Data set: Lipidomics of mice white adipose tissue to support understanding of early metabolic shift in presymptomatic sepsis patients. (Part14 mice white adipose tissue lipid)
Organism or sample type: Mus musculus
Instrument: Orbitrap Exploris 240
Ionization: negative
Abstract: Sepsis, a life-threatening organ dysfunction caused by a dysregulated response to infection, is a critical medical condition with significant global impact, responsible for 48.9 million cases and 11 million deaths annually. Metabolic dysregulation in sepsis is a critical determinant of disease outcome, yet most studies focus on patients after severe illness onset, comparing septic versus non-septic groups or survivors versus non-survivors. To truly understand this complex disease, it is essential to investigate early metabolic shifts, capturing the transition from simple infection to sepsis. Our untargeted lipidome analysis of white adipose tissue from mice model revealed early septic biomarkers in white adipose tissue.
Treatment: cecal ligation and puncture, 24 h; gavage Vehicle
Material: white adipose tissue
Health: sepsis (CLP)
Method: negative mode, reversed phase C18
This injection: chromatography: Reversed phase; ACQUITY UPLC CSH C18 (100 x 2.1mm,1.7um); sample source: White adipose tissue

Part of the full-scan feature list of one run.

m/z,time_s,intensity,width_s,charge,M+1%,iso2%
1269.073,847,1.7e5,3,1,105,105
1153.193,848,4.1e5,5,1,73,63
1151.193,848,2.4e5,5,1,110,-
1214.127,848,2.0e5,4,1,106,105
1206.099,848,2.0e5,4,1,80,69
1204.099,848,1.7e5,4,1,87,-
692.619,848,1.6e5,5,-,-,-
1119.208,849,7.2e5,6,1,50,24
1150.137,849,5.4e5,3,1,49,47
1229.204,849,4.3e5,5,1,88,100
678.604,849,3.6e5,5,1,46,-
1148.143,849,3.3e5,4,1,98,-
1139.241,849,1.9e5,3,1,93,91
669.579,849,1.5e5,4,1,48,-
1140.108,849,1.5e5,3,1,81,81
756.591,849,5.5e5,6,1,52,-
652.588,849,3.1e5,4,1,47,-
708.615,849,2.4e5,4,1,54,-
1162.164,849,1.7e5,5,-,-,-
1371.165,849,1.5e5,13,1,95,-
1180.203,849,1.3e5,5,1,78,-
219.845,850,2.9e5,12,-,-,-
207.837,850,2.6e5,11,-,-,-
1422.180,850,1.9e5,5,1,100,91
299.002,850,1.5e5,13,-,-,-
1085.128,850,7.7e5,4,1,101,106
842.672,850,6.2e5,4,1,53,16
847.690,850,6.1e5,5,1,51,-
1243.239,850,1.9e5,3,1,83,74
1320.257,850,1.7e5,3,1,104,-
910.660,850,1.5e5,4,-,-,-
832.646,850,1.5e5,3,-,-,-
682.596,850,1.4e5,5,1,41,-
1241.235,850,1.3e5,3,1,93,-
1205.261,851,8.0e5,11,1,118,-
874.699,851,3.3e5,4,1,52,-
521.082,851,1.8e5,8,1,52,-
885.706,852,1.9e5,5,1,78,-
1416.219,852,5.7e5,5,1,53,-
1266.229,852,2.9e5,8,-,-,-
1191.232,852,2.4e5,5,1,79,57
581.526,852,1.3e5,8,-,-,-
387.097,853,9.6e5,3,1,31,20
225.025,853,9.6e5,3,-,-,-
743.139,853,8.1e5,6,-,-,-
203.087,853,7.8e5,4,-,-,-
240.058,853,6.3e5,4,-,-,-
1347.325,853,5.4e5,4,1,111,-
1025.251,853,5.2e5,3,1,74,79
241.056,853,4.6e5,3,-,-,-
1322.534,853,2.5e5,3,1,101,-
1435.313,853,2.4e5,5,1,87,63
1346.320,853,2.0e5,3,-,-,-
789.145,853,1.8e5,5,-,-,-
1335.306,853,1.7e5,5,1,99,-
1145.097,853,1.7e5,12,1,104,87
790.145,853,1.5e5,3,1,77,-
201.071,853,1.5e5,5,-,-,-
951.234,853,1.4e5,7,-,-,-
668.575,854,3.1e5,5,-,-,-
1099.272,854,2.7e5,3,1,108,92
746.138,854,2.3e5,5,-,-,-
203.074,854,1.8e5,5,-,-,-
952.234,854,1.7e5,5,-,-,-
1434.317,854,1.4e5,3,-,-,-
1130.264,854,1.3e5,3,1,95,69
989.647,854,6.2e5,5,1,49,17
876.680,854,5.4e5,5,1,48,-
1057.635,854,4.4e5,5,1,58,-
1004.612,854,4.4e5,5,1,56,26
985.636,854,3.5e5,5,1,41,-
944.663,854,3.0e5,5,1,45,-
1125.622,854,2.5e5,5,1,79,-
973.670,854,2.3e5,5,1,59,95
1011.639,854,2.1e5,5,-,-,-
911.653,854,2.0e5,5,1,72,-
1337.272,854,1.9e5,6,-,-,-
1131.640,854,1.8e5,6,1,63,-
758.605,854,1.8e5,6,1,59,-
1418.226,854,1.6e5,5,1,93,-
1366.211,854,1.5e5,7,1,127,-
849.661,855,8.6e5,5,1,62,47
917.648,855,5.5e5,5,1,53,41
1063.652,855,4.3e5,6,1,60,18
1460.200,855,2.8e5,11,1,101,-
943.651,855,2.5e5,5,-,-,-
1012.651,855,2.4e5,5,1,48,-
1072.601,855,2.4e5,5,1,76,-
461.116,855,2.0e5,5,-,-,-
1140.588,855,1.7e5,4,1,104,-
1053.625,855,1.6e5,6,1,57,58
1079.627,855,1.4e5,5,1,79,-
1470.226,855,1.4e5,4,1,145,-
1047.611,855,1.3e5,5,-,-,-
1376.248,855,1.3e5,7,-,-,-
256.955,856,1.3e5,28,-,-,-
239.949,856,1.9e5,11,-,-,-
493.242,856,1.7e5,12,1,34,-
210.950,856,1.6e5,16,-,-,-
1247.219,857,1.0e6,6,1,118,-
685.543,857,8.7e5,4,1,44,9
1218.135,857,8.3e5,16,-,-,-
1157.167,857,7.7e5,5,1,112,-
1220.133,857,7.2e5,8,1,60,-
1307.185,857,5.0e5,20,1,125,-
766.401,857,4.1e5,3,1,44,64
758.369,857,3.8e5,3,1,50,31
757.504,857,3.6e5,4,1,38,-
756.372,857,3.4e5,3,1,49,-
1361.210,857,3.1e5,6,-,-,-
1353.191,857,3.0e5,13,1,119,-
753.531,857,2.9e5,3,-,-,-
684.546,857,2.3e5,3,-,-,-
889.671,857,1.8e5,4,1,44,-
893.155,857,1.8e5,7,-,-,-
776.429,857,1.7e5,4,-,-,-
894.156,857,1.7e5,5,1,80,47
491.359,857,1.6e5,7,1,38,-
1428.113,857,1.5e5,3,1,97,91
1367.147,857,1.5e5,14,-,-,-
1371.154,857,1.4e5,7,-,-,-
1446.238,857,1.4e5,4,-,-,-
421.226,857,1.3e5,18,-,-,-
862.653,858,4.4e5,4,1,54,43
940.669,858,3.9e5,4,1,52,-
967.194,858,3.7e5,9,-,-,-
1364.210,858,2.7e5,8,1,65,-
205.988,858,1.5e5,122,-,-,-
1223.131,858,1.4e5,12,-,-,-
512.166,858,1.3e5,11,-,-,-
1265.228,858,2.8e5,12,-,-,-
1415.145,858,1.8e5,5,1,77,59
1327.195,858,1.6e5,5,1,89,67
1457.203,858,1.5e5,11,1,127,-
1278.210,859,8.9e5,3,1,76,56
1276.213,859,7.1e5,3,1,97,-
1286.247,859,2.7e5,3,1,114,92
938.685,859,1.3e5,4,1,60,-
1268.177,860,9.2e5,4,1,85,76
1257.288,860,5.9e5,3,1,106,105
1266.175,860,5.5e5,4,1,108,-
1258.152,860,2.9e5,4,1,75,81
711.559,860,2.5e5,4,1,56,-
1256.150,860,1.5e5,4,1,81,-
737.574,860,2.1e5,4,1,41,-
1308.277,861,2.2e5,3,1,106,66
782.387,861,1.7e5,4,1,39,83
1307.275,861,1.6e5,6,-,-,-
219.845,862,2.7e5,11,-,-,-
808.403,862,1.8e5,4,1,43,86
207.837,862,2.2e5,7,-,-,-
205.840,863,2.1e5,7,-,-,-
221.843,863,1.9e5,11,-,-,-
781.507,864,8.5e5,4,1,56,39
791.536,864,5.5e5,4,1,46,13
1421.174,864,2.3e5,8,1,123,-
263.889,864,1.6e5,11,-,-,-
718.617,864,1.4e5,3,-,-,-
771.479,864,8.9e5,3,1,45,64
705.597,864,4.8e5,4,1,49,14
261.892,864,2.7e5,9,-,-,-
806.596,864,2.4e5,3,1,61,22
762.578,864,1.5e5,3,-,-,-
1371.169,864,1.4e5,7,1,91,67
807.456,864,1.3e5,3,-,-,-
734.591,865,7.2e5,3,1,53,-
755.492,865,2.8e5,3,1,46,39
745.463,865,2.5e5,3,-,-,-
502.138,865,1.8e5,8,1,27,71
229.921,865,1.8e5,10,-,-,-
215.868,865,1.7e5,11,-,-,-
747.461,865,1.7e5,3,-,-,-
1345.160,865,1.5e5,11,1,88,-
676.625,866,3.0e5,4,1,51,-
846.659,866,2.6e5,4,1,67,47
1459.202,866,2.2e5,19,-,-,-
765.520,866,1.7e5,3,-,-,-
1313.197,866,1.5e5,7,-,-,-
929.693,866,5.1e5,5,1,50,26
1097.201,866,3.7e5,3,1,98,102
924.675,866,2.6e5,4,1,58,-
1301.246,866,1.7e5,4,1,104,-
1480.200,867,7.9e5,6,-,-,-
1489.232,867,7.5e5,5,-,-,-
1494.264,867,4.6e5,5,1,102,108
1189.247,867,4.2e5,5,1,76,-
1187.252,867,3.1e5,5,1,107,-
997.680,867,2.5e5,5,1,44,-
1491.230,867,2.4e5,5,1,70,38
650.609,867,2.1e5,4,1,46,-
1085.129,867,1.6e5,6,-,-,-
1118.212,867,1.4e5,5,-,-,-
224.027,868,9.4e5,3,1,9,-
1463.333,868,9.3e5,5,1,122,-
297.047,868,7.4e5,3,-,-,-
241.057,868,4.3e5,3,-,-,-
387.097,868,3.8e5,3,1,29,15
1421.345,868,3.5e5,4,1,133,-
966.195,868,1.9e5,5,1,93,53
1173.290,868,1.5e5,3,1,93,76
298.047,868,1.5e5,3,-,-,-
202.079,868,9.6e5,8,1,13,-
225.025,868,7.6e5,3,-,-,-
240.059,868,4.2e5,3,-,-,-
203.087,868,3.3e5,7,-,-,-
1234.257,868,3.1e5,5,1,74,56
1099.273,868,3.1e5,3,1,94,85
1233.257,868,2.4e5,5,-,-,-
965.194,868,1.8e5,5,-,-,-
1474.207,869,8.4e5,6,1,141,-
1490.230,869,4.7e5,5,-,-,-
1481.202,869,4.4e5,5,1,53,28
1296.223,869,2.5e5,12,1,63,-
446.906,869,1.9e5,56,-,-,-
1340.264,869,1.4e5,8,1,98,59
874.704,869,6.1e5,5,1,39,10
682.591,870,6.6e5,4,-,-,-
873.706,870,6.2e5,5,-,-,-
941.694,870,1.8e5,5,1,73,38
710.613,871,2.2e5,3,-,-,-
771.478,871,1.3e5,3,1,59,55
781.507,871,1.3e5,3,1,62,-
261.892,872,2.3e5,11,-,-,-
1285.194,873,2.4e5,7,1,78,63
215.868,873,1.8e5,11,-,-,-
1366.199,873,1.4e5,9,-,-,-
1361.210,873,2.8e5,7,1,119,-
219.845,873,2.6e5,11,-,-,-
207.837,873,2.5e5,10,-,-,-
205.840,873,2.4e5,11,-,-,-
229.921,873,1.5e5,11,-,-,-
1283.194,873,1.4e5,8,1,114,-
263.889,874,1.7e5,11,-,-,-
303.939,875,1.3e5,11,-,-,-
1159.167,875,5.8e5,7,1,70,47
694.635,875,5.6e5,4,1,49,10
1157.167,875,5.4e5,7,-,-,-
1365.202,875,2.1e5,9,-,-,-
684.607,875,1.9e5,4,1,57,48
711.626,875,1.5e5,4,1,57,-
1340.197,876,8.4e5,5,1,115,-
1332.171,876,5.4e5,5,1,83,79
1350.231,876,4.9e5,5,1,123,-
1331.306,876,4.3e5,4,1,120,-
1331.174,876,3.3e5,5,-,-,-
1233.257,876,3.1e5,5,1,117,-
858.704,876,2.5e5,4,1,68,-
1330.172,876,2.4e5,5,-,-,-
1360.259,876,1.8e5,3,-,-,-
668.620,877,1.7e5,4,1,44,-
748.402,877,2.3e5,4,1,39,-
1097.202,877,1.7e5,7,1,99,93
1301.245,877,1.5e5,6,1,106,-
502.138,878,1.5e5,10,-,-,-
706.636,879,1.4e5,4,1,45,-
670.591,881,5.2e5,5,1,44,33
697.610,881,3.2e5,5,1,41,-
712.646,881,1.3e5,5,1,49,-
1486.354,881,8.0e5,4,1,121,-
224.027,881,6.9e5,3,1,6,6
297.047,881,5.8e5,3,1,19,12
225.025,881,5.0e5,3,-,-,-
1398.237,881,4.3e5,12,1,117,88
1293.224,881,2.8e5,3,1,114,-
240.058,881,2.5e5,4,-,-,-
1173.290,881,2.2e5,3,1,105,91
203.087,881,2.0e5,4,-,-,-
241.056,881,1.9e5,3,-,-,-
387.097,881,1.5e5,3,1,28,-
1495.362,881,1.5e5,4,1,115,110
440.889,881,1.4e5,55,-,-,-
1483.344,881,1.3e5,4,1,128,86
1221.131,882,1.9e5,4,1,54,22
514.893,882,1.6e5,55,-,-,-
1311.190,882,1.5e5,3,-,-,-
743.139,883,2.3e5,7,1,64,55
887.722,885,2.5e5,5,1,65,17
1297.175,885,1.7e5,3,1,111,100
1311.205,885,1.3e5,11,-,-,-
1339.268,886,2.9e5,10,-,-,-
1401.234,887,2.7e5,12,1,68,-
502.138,887,2.1e5,8,1,22,63
713.575,887,5.3e5,5,1,48,13
794.432,887,4.1e5,5,1,46,67
1397.236,887,3.1e5,12,-,-,-
221.842,887,1.8e5,9,-,-,-
263.889,887,1.8e5,9,-,-,-
239.949,887,1.7e5,9,-,-,-
785.536,887,1.4e5,3,1,36,-
784.403,888,5.8e5,5,1,41,96
219.845,888,2.8e5,9,-,-,-
781.562,888,2.3e5,5,1,44,-
207.837,888,2.1e5,10,-,-,-
215.868,888,2.0e5,9,-,-,-
788.399,888,1.8e5,5,1,48,17
229.921,888,1.7e5,9,-,-,-
712.578,888,1.5e5,4,-,-,-
493.242,888,1.3e5,8,1,28,-
261.892,889,2.5e5,9,-,-,-
217.866,889,1.4e5,9,-,-,-
205.840,889,2.0e5,9,-,-,-
1187.251,890,4.7e5,5,1,118,-
1099.201,890,2.2e5,6,1,61,36
1301.244,890,1.8e5,5,1,114,-
1097.201,890,1.8e5,7,1,108,-
1225.227,890,1.4e5,5,1,70,59
1414.223,891,5.6e5,3,1,123,-
1406.191,891,4.2e5,3,1,85,80
1424.250,891,3.5e5,3,1,113,-
1405.325,891,2.8e5,3,1,131,-
1404.190,891,1.9e5,3,1,107,-
1157.167,893,6.0e5,11,1,111,-
239.060,893,6.7e5,4,-,-,-
313.078,893,4.4e5,5,1,22,17
224.027,893,3.1e5,3,-,-,-
297.047,893,2.9e5,3,-,-,-
225.025,893,2.3e5,3,-,-,-
1340.268,894,2.1e5,16,1,68,44
1337.269,895,2.0e5,17,1,119,-
684.606,895,8.3e5,4,1,50,39
711.625,896,5.9e5,3,1,45,13
762.622,896,2.8e5,4,1,53,-
783.523,896,1.6e5,4,1,55,39
773.494,896,1.6e5,3,1,50,68
215.868,898,1.7e5,9,-,-,-
502.138,898,1.6e5,9,-,-,-
207.837,899,2.5e5,9,-,-,-
205.840,899,2.4e5,9,-,-,-
1372.194,900,1.4e5,4,1,82,66
696.651,905,3.1e5,3,1,45,11
313.079,905,2.9e5,5,-,-,-
224.027,905,1.8e5,3,-,-,-
297.047,905,1.7e5,3,-,-,-
225.025,905,1.5e5,3,-,-,-
1472.963,910,2.2e5,7,-,-,-
1421.949,912,6.7e5,5,1,80,41
1443.932,912,1.9e5,4,1,83,-
261.892,912,3.1e5,9,1,8,-
1398.236,912,2.2e5,5,1,104,-
1401.234,912,1.4e5,5,-,-,-
219.845,913,3.7e5,9,-,-,-
299.002,913,1.4e5,11,-,-,-
271.921,913,1.3e5,9,-,-,-
502.138,914,3.2e5,7,1,25,63
221.842,914,2.6e5,8,-,-,-
492.109,914,2.2e5,5,1,25,93
512.166,914,1.4e5,9,1,38,35
308.908,914,1.3e5,7,-,-,-
1469.947,914,1.0e6,5,1,87,47
224.027,916,1.4e5,4,-,-,-
225.025,916,1.3e5,4,-,-,-
844.739,924,1.6e5,4,1,62,-
1474.981,925,1.6e5,8,-,-,-
1423.965,926,3.0e5,5,1,85,40
223.028,926,6.3e5,4,-,-,-
1471.962,928,4.3e5,5,1,84,56
1475.994,930,1.5e5,7,1,90,49
223.028,936,4.4e5,5,-,-,-
1451.995,942,4.6e5,5,1,85,42
1473.977,942,1.4e5,5,1,79,-
223.028,953,3.7e5,5,-,-,-
263.889,965,2.0e5,288,-,-,-
205.840,970,3.9e5,14,-,-,-
226.966,970,2.5e5,28,1,18,17
229.921,970,2.2e5,89,-,-,-
294.953,970,1.6e5,99,-,-,-
221.889,970,1.6e5,15,-,-,-
209.834,970,1.4e5,13,-,-,-
207.837,971,4.6e5,13,-,-,-
215.868,971,2.4e5,121,-,-,-
219.892,971,1.6e5,14,-,-,-
231.918,972,1.5e5,88,1,8,-
362.941,986,1.7e5,145,1,17,-
378.918,986,3.2e5,157,-,-,-
491.359,986,1.6e5,32,1,41,-
303.939,1113,1.3e5,245,-,-,-
265.951,1213,2.0e5,200,-,-,-
238.932,1223,2.9e5,201,-,-,-
212.911,1234,1.4e5,163,-,-,-
333.938,1235,2.1e5,121,-,-,-
401.925,1240,1.6e5,182,-,-,-
537.901,1246,1.3e5,87,-,-,-
231.932,1257,2.2e5,215,-,-,-
367.906,1257,2.1e5,154,1,19,-
503.881,1257,1.3e5,37,-,-,-
469.913,1258,1.4e5,108,-,-,-
306.919,1259,3.6e5,154,-,-,-
510.881,1259,3.2e5,55,-,-,-
578.869,1259,2.8e5,11,-,-,-
374.906,1259,2.3e5,110,-,-,-
442.894,1259,2.2e5,115,-,-,-
435.894,1259,1.4e5,69,-,-,-
646.856,1259,2.3e5,7,-,-,-
217.866,1259,1.7e5,8,-,-,-
782.830,1259,1.4e5,7,-,-,-
850.818,1259,1.3e5,6,-,-,-
439.888,1260,4.3e5,8,-,-,-
507.875,1260,4.0e5,7,-,-,-
779.825,1260,2.8e5,5,-,-,-
239.949,1260,2.6e5,7,-,-,-
